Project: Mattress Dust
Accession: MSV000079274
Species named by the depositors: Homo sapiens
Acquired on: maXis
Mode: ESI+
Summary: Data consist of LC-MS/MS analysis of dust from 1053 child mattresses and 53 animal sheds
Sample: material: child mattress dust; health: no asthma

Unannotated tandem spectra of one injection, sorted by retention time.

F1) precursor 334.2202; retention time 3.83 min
97.1052 | 9
109.1007 | 5
125.0943 | 14
173.1279 | 5
199.1299 | 25
213.0428 | 5
215.1254 | 100
216.1295 | 17
217.1434 | 14
334.2191 | 5

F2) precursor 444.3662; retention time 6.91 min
99.0450 | 17
109.1019 | 7
119.0845 | 8
133.1008 | 9
245.2249 | 14
263.2332 | 12
307.2607 | 100
308.2613 | 25
325.2737 | 26
444.3658 | 39

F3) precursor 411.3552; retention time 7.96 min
124.0736 | 14
125.0593 | 26
152.0693 | 28
153.0536 | 100
154.0567 | 9
169.0967 | 8
170.0795 | 68
171.0835 | 12
187.1059 | 10
282.2032 | 9

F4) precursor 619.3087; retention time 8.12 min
499.3533 | 8
500.3618 | 3
619.3088 | 100

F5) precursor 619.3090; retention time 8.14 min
177.1146 | 3
499.3578 | 8
500.3705 | 7
619.3079 | 100

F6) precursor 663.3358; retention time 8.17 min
543.3847 | 7
561.3981 | 5
663.3347 | 100

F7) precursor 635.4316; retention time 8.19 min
133.0841 | 4
169.1929 | 3
177.1082 | 5
539.4156 | 3
556.4182 | 3
635.4329 | 100

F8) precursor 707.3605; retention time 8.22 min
177.1073 | 5
587.4081 | 6
605.4135 | 4
606.4285 | 6
607.4360 | 5
707.3621 | 100

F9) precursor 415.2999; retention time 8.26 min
295.2584 | 4
354.3339 | 42
355.3384 | 12
415.3011 | 100

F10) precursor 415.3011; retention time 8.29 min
132.1018 | 5
159.1120 | 2
268.2657 | 2
281.2453 | 2
309.2739 | 3
310.3047 | 2
354.3334 | 20
355.3367 | 6
415.3005 | 100

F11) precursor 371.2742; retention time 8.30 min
283.2610 | 4
309.2784 | 5
310.3078 | 51
311.3105 | 18
354.3320 | 12
355.3382 | 3
371.2742 | 100

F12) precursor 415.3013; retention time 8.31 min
159.1127 | 9
309.2768 | 4
310.3127 | 4
354.3325 | 15
355.3308 | 4
415.3011 | 100
